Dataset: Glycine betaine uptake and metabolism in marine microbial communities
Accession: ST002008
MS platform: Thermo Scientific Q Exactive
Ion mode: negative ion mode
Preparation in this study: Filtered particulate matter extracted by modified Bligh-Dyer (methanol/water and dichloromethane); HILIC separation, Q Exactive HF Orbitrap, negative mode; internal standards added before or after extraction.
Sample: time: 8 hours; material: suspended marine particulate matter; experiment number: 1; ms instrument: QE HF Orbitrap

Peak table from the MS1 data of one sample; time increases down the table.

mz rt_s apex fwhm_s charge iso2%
138.019 1272 1.4e5 16 - -
164.082 1272 1.2e5 10 - -
116.024 1273 1.8e5 12 - -
84.019 1273 1.4e5 6 - -
178.061 1273 1.3e5 10 - -
173.083 1274 1.9e5 17 - -
495.835 1274 1.8e5 7 - -
601.801 1274 1.8e5 6 - -
105.935 1274 1.1e5 7 - -
191.057 1275 1.3e5 20 - -
174.078 1275 1.1e5 6 - -
135.055 1276 2.2e5 10 - -
201.078 1276 2.2e5 27 - -
89.013 1276 2.1e5 6 - -
210.078 1276 1.6e5 7 - -
174.067 1276 1.6e5 12 - -
225.089 1276 1.5e5 12 - -
119.060 1276 1.2e5 6 - -
135.030 1276 1.2e5 9 - -
203.093 1276 1.0e5 8 - -
227.963 1277 2.1e5 21 - -
110.043 1278 1.6e5 13 - -
228.089 1278 1.5e5 8 - -
112.998 1278 1.4e5 13 - -
161.082 1278 1.4e5 6 - -
165.078 1278 1.4e5 6 - -
159.030 1278 1.3e5 8 - -
127.050 1278 1.3e5 12 - -
246.930 1280 3.5e5 14 - -
222.915 1281 5.4e5 13 - -
180.957 1281 3.6e5 15 - -
114.018 1281 3.4e5 5 - -
262.908 1283 4.0e5 10 - -
180.926 1283 3.0e5 13 - -
61.004 1283 2.5e5 9 - -
196.935 1283 2.0e5 9 - -
204.970 1283 1.5e5 10 - -
291.896 1284 4.3e5 11 - -
328.880 1285 3.7e5 12 - -
311.892 1285 3.7e5 10 - -
356.885 1285 2.6e5 8 - -
336.890 1286 1.6e5 9 - -
286.923 1286 1.4e5 7 - -
246.898 1287 2.3e5 10 - -
296.919 1288 5.2e5 8 - -
150.961 1288 5.1e5 5 - -
450.842 1288 3.3e5 6 - -
397.860 1288 3.1e5 9 - -
250.940 1288 2.7e5 8 - -
213.073 1288 2.3e5 7 - -
313.918 1288 2.0e5 6 - -
568.833 1288 5.7e5 6 - -
362.891 1288 4.6e5 8 - -
462.869 1288 4.5e5 6 - -
454.853 1288 3.7e5 5 - -
84.989 1288 3.5e5 5 - -
402.884 1288 2.9e5 6 - -
485.854 1288 2.7e5 4 - -
417.857 1288 2.6e5 7 - -
286.891 1288 2.3e5 10 - -
225.968 1288 2.3e5 6 - -
686.278 1289 5.5e5 4 2 -
621.815 1289 5.3e5 4 - -
614.802 1289 4.2e5 7 - -
227.959 1289 3.9e5 5 - -
303.903 1289 3.6e5 9 - -
364.874 1289 3.2e5 10 - -
315.402 1289 3.2e5 7 - -
468.856 1289 3.1e5 9 - -
652.817 1289 3.0e5 4 - -
864.719 1289 2.7e5 5 - -
91.021 1289 2.6e5 42 - -
747.790 1289 2.0e5 4 - -
207.953 1289 1.8e5 4 - -
375.869 1290 6.1e5 4 - -
190.943 1290 5.3e5 10 - -
633.295 1290 5.0e5 6 - -
508.837 1290 4.1e5 9 - -
124.971 1290 3.4e5 11 - -
168.961 1290 3.3e5 8 - -
185.975 1290 3.2e5 10 - -
732.093 1290 3.0e5 4 - -
61.036 1290 2.5e5 8 - -
228.089 1292 5.7e5 6 - -
186.078 1292 5.5e5 4 - -
